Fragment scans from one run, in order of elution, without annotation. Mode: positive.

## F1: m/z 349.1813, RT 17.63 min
dominant (> 50 %): 349.183 | minor (5–20 %): 347.177 149.033 334.861 | trace (≤ 5 %): 254.832 185.086 284.213

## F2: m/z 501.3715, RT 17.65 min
dominant (> 50 %): 501.378 | minor (5–20 %): 226.955 158.963 394.259 467.286 304.952 499.388 298.893 395.281 263.099 302.161 | trace (≤ 5 %): 468.362 499.360 193.019 355.129 362.928 301.089 423.345 454.200 423.161 310.233 499.281 205.118 155.115 499.075 442.304

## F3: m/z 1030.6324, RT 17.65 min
dominant (> 50 %): 1030.637 | minor (5–20 %): 265.967 439.162 760.470 882.664 362.923 226.949 377.309 763.446 979.113 465.223 544.375 637.202 793.736 1026.853 217.107 404.929 650.435 560.161 853.788 936.849 443.092 554.349 615.584 711.970 942.352 466.950 915.269 441.309 855.818 896.799 249.170 449.230 568.326 781.198 550.504

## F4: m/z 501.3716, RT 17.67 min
dominant (> 50 %): 501.374 | minor (5–20 %): 226.956 | trace (≤ 5 %): 499.367 251.144 144.079 254.248 229.077 438.316 499.319 232.995 421.885 381.280 439.304 486.957 437.204 257.269 362.913 499.493 328.046 498.813 79.009 52.005 400.216 478.065 388.853 479.197 485.329 499.217 324.938 378.091 400.699 158.962 281.154 302.808 486.518 431.307

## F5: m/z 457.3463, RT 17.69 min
dominant (> 50 %): 457.349 | minor (5–20 %): 455.323 110.106 426.254 423.263 152.115 219.058 225.196 399.373 143.082 161.134 435.957 265.957 441.489 356.823 419.448 78.937 138.993 148.909 306.898 415.174 326.803 327.937 415.284 453.373 | trace (≤ 5 %): 437.323 455.290

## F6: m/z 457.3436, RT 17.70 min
dominant (> 50 %): 457.349 | minor (5–20 %): 455.308 | trace (≤ 5 %): 155.093 184.886 303.051 189.050 455.277 315.288 403.397 438.433 425.297 248.794 454.205 201.169 285.130 399.195 424.813 139.106 382.364 240.174 319.181 447.317 454.485 455.831 320.861

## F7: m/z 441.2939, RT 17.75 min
dominant (> 50 %): 441.295 | minor (5–20 %): 389.169 439.278 406.239 306.901 315.156 173.078 220.179 331.272 439.247 176.147 176.985 234.900 438.273 165.091 439.370 259.078 435.308 378.248 367.308 401.272 438.416 134.968 405.149 | trace (≤ 5 %): 201.149 212.141 229.773 422.371

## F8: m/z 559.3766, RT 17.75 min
dominant (> 50 %): 559.378 | minor (5–20 %): 165.096 289.078 557.354 441.751 555.797 436.317 147.117 556.316 534.280 53.072 448.129 507.876 540.291 443.913 505.278 514.381 355.124 380.175 557.497 503.374 551.755 556.399 | trace (≤ 5 %): 557.448 513.367

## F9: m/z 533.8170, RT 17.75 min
dominant (> 50 %): 533.817 | minor (5–20 %): 514.875 531.351 372.737 361.238 474.250 245.180 513.358 522.845 531.300 504.240 531.404 531.457 392.257 264.110 461.375 499.345 426.800 471.135 171.044 | trace (≤ 5 %): 221.140 386.797 463.255 531.573 531.518 530.823 391.266

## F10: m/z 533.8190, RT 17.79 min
dominant (> 50 %): 533.818 | minor (5–20 %): 425.252 385.265 477.277 530.817 135.116 159.964 267.130 531.325 469.340 269.128 473.454 472.351 381.220 391.245 452.886 377.263 522.818 371.095 392.258 225.088 338.232 466.387 417.262 508.811 532.273 531.385 | trace (≤ 5 %): 499.353

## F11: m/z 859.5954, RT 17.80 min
dominant (> 50 %): 441.294 | major (20–50 %): 442.298 | minor (5–20 %): 443.306 442.200 430.902 315.159 | trace (≤ 5 %): 409.275 670.448 270.177 446.274 422.277 687.250 434.981 487.414 441.401 283.030 163.151 313.214 252.866 304.084 447.254 329.890 441.690 180.956 226.951 291.157 389.751 651.449 652.434 855.761 313.256 355.140 429.886 645.555 767.733 839.691

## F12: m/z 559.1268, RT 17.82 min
dominant (> 50 %): 559.128 | minor (5–20 %): 555.876 556.287 556.364 556.869 376.722 304.143 493.311 556.328 214.962 261.140 555.357 555.815 457.136 557.000 557.373 223.130 360.279 557.297 277.141 428.237 557.607 387.146 395.255 | trace (≤ 5 %): 461.243 530.662 180.108 477.712 497.276 521.227

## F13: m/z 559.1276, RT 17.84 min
dominant (> 50 %): 559.131 | trace (≤ 5 %): 556.343 539.677 210.134 372.089 494.776 140.065 205.178 557.366 301.971 435.027 527.316 218.917 539.211 291.867 486.290 161.197 225.037 277.131 386.825 527.819 557.496 161.008 436.502 149.067 371.115 362.250 423.772 447.292 236.202 553.488 423.026 506.344 554.940

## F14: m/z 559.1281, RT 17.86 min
dominant (> 50 %): 559.131 | trace (≤ 5 %): 555.866 538.000 315.104 224.068 451.325 199.985 438.708 438.867 396.293 438.487 471.568 515.373 555.799 556.357 355.257 412.344 513.400 516.530 208.950 544.274 290.913 424.497 521.745 227.048 282.056 427.331 497.294 555.385 556.311 557.301 301.207 439.196 443.230 508.465

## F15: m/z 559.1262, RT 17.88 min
dominant (> 50 %): 559.133 | minor (5–20 %): 555.833 556.309 173.075 526.799 539.825 | trace (≤ 5 %): 550.452 556.393 538.009 556.817 557.309 200.946 385.198 555.868 553.272 177.173 233.165 473.025 491.434 557.357 420.875 490.067 381.407 478.931 499.012 515.458 555.816 384.359 442.983 355.211 418.706 505.462 216.934 358.991 288.917 557.399

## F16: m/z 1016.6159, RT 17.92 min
dominant (> 50 %): 1016.621 | major (20–50 %): 441.269 | minor (5–20 %): 469.324 628.467 582.403 226.949 328.193 213.161 667.453 356.240 498.904 255.169 408.303 451.307 326.233 339.844 586.386 566.813 629.447 299.282 409.335 269.187 471.295 150.089 423.275 526.372 199.184 218.920 508.303 526.338 221.175 222.174 921.554 154.152 245.184 855.649

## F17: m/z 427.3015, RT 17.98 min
dominant (> 50 %): 427.304 | minor (5–20 %): 226.950 425.345 425.165 311.285 424.238 250.870 391.239 | trace (≤ 5 %): 357.233 425.301 157.103 318.029 111.043 371.309 332.197 340.809 371.212 137.132 385.169 341.990 385.307 221.095 410.426 358.238 424.706

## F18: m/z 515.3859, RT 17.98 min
dominant (> 50 %): 515.387 | minor (5–20 %): 442.446 221.184 266.174 361.303 428.166 130.160 144.981 243.845 433.301 455.758 312.998 457.310 481.801 511.795 400.280 513.377 250.167 406.284 98.853 129.988 | trace (≤ 5 %): 89.126 175.145 180.086 201.824 275.106 286.320 310.240 474.979 513.331 362.306 156.041 315.146 486.913 299.055 306.194

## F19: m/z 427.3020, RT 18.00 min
dominant (> 50 %): 427.303 | minor (5–20 %): 357.239 226.947 386.359 265.091 296.057 315.900 274.239 364.112 385.154 358.196 359.229 181.062 261.040 425.244 334.803 369.942 389.963 221.137 214.971 229.867 | trace (≤ 5 %): 323.906 174.064 205.828 289.041 425.396

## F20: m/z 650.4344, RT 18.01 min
dominant (> 50 %): 650.436 | major (20–50 %): 647.436 396.215 | minor (5–20 %): 420.173 438.225 184.896 648.427 325.275 337.152 337.123 397.227 648.577 648.663 123.090 256.729 640.568 341.181 374.269 486.584 122.099 158.956 376.996 643.362 439.221 477.412 609.353 297.326 498.283 648.901 226.901 265.960 336.257 592.399 435.666 441.298 534.451

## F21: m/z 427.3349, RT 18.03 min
dominant (> 50 %): 427.338 | minor (5–20 %): 425.378 255.173 357.241 425.237 424.341 325.276 | trace (≤ 5 %): 342.296 360.781 327.235 317.391 331.947 425.274 123.847 218.200 329.237 264.878 400.699 368.118 252.262 371.164 425.408

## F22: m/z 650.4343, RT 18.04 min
dominant (> 50 %): 650.436 | minor (5–20 %): 647.441 635.215 556.221 420.227 615.397 583.443 520.460 538.305 226.961 455.270 233.825 235.123 438.223 560.379 517.422 628.581 217.103 563.483 133.097 453.323 470.311 580.256 339.293 546.319 | trace (≤ 5 %): 111.065 421.215 584.458 609.973 357.240 545.398 165.161 493.179 532.296 619.274 647.583

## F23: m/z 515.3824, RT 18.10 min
dominant (> 50 %): 515.388 | minor (5–20 %): 513.382 191.184 373.891 159.124 214.056 301.327 458.273 413.282 421.357 221.016 249.183 339.253 478.282 470.199 401.847 511.075 333.293 378.888 452.204 158.963 392.183 422.453 325.846 226.945

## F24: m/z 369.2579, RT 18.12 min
dominant (> 50 %): 369.259 | minor (5–20 %): 301.209 353.306 | trace (≤ 5 %): 153.133 327.851 367.190 364.666 309.183 133.012 171.047 302.019 141.134 300.972 333.130 272.081 302.213 146.893 163.143 261.255 297.285 247.896 279.262 187.160 196.109 133.085 80.983 176.991 366.297 238.830 252.879 262.260 311.184 329.182 367.269

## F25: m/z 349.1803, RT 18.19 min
dominant (> 50 %): 349.184 | minor (5–20 %): 301.213 | trace (≤ 5 %): 187.836 121.076 100.022 334.275 316.767 292.231 142.163 317.118 297.683 347.218 232.849 256.114 201.172 287.116 347.171 276.164 292.936 272.137 234.111 347.329 347.282

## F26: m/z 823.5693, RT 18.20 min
dominant (> 50 %): 823.572 250.179 441.298 408.302 221.173 | major (20–50 %): 266.175 409.309 442.302 206.147 | minor (5–20 %): 222.182 236.156 220.162 315.154 178.123 362.298 437.178 251.179 227.961 656.805 489.821 650.411 245.075 312.795 438.185 137.076 439.179 258.915 210.850 399.238 401.923 505.418 194.117 210.778 207.852 370.068 408.361

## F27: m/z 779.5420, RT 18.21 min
dominant (> 50 %): 779.545 | minor (5–20 %): 281.057 543.860 370.225 254.070 430.901 469.318 379.209 537.792 591.397 371.152 715.202 362.313 383.309 495.333 132.984 315.818 539.773 759.734 775.579 301.199 305.153 365.157 440.978 587.500 362.931 399.210 265.957 511.305 605.918 | trace (≤ 5 %): 217.100 357.243 361.079 395.247 703.176 441.212

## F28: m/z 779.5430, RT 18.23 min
dominant (> 50 %): 779.547 | trace (≤ 5 %): 441.288 597.477 226.949 204.150 469.939 573.485 129.987 173.091 711.922 768.852 582.865 197.166 236.171 420.275 472.926 504.089 428.306 459.825 519.279 581.818 244.169 371.099 521.476 542.306 777.560 201.031 207.155 338.151 442.313 595.455 777.702 436.958 554.250 678.848 265.957

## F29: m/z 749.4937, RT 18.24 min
dominant (> 50 %): 749.503 | minor (5–20 %): 219.777 327.170 556.465 226.952 106.948 140.971 164.011 357.206 536.362 654.373 193.193 197.972 729.495 747.727 442.333 476.221 491.447 411.165 463.196 479.353 595.309 325.078 412.231 441.279 747.563 488.477 536.892 735.453 745.514 | trace (≤ 5 %): 221.166 247.070 746.549 320.861 331.236 366.222

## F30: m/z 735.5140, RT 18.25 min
dominant (> 50 %): 735.518 735.505 | minor (5–20 %): 129.974 321.199 277.976 460.871 217.105 733.537 650.474 733.479 120.988 650.416 715.000 606.904 649.626 178.846 217.130 237.227 720.247 315.115 371.170 374.299 592.850 295.260 311.131 362.363 636.464 652.419 207.147 214.015 357.247 148.926 173.072 347.173 415.218 563.260

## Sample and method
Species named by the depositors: Microbial and fungal isolates from lichen
Instrument: maXis
Preparation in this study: Agar plugs extracted with 4:1 ethyl acetate-methanol plus 0.1% TFA, sonicated, dried, resuspended in acetonitrile; UHPLC Kinetex C18 with water/acetonitrile formic acid gradient, maXis Q-TOF, ESI positive, data-dependent MS/MS.
Study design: Microbial isolates (bacteria, fungi, cyanobacteria) were cultured from a Peltigera hymenina lichen on different agar media and extracted for LC-MS/MS. The data were co-networked with lichen scrape spectra to assign molecules to producer microbes.
Sample: material: agar culture extract
Project: Lichen isolates
Accession: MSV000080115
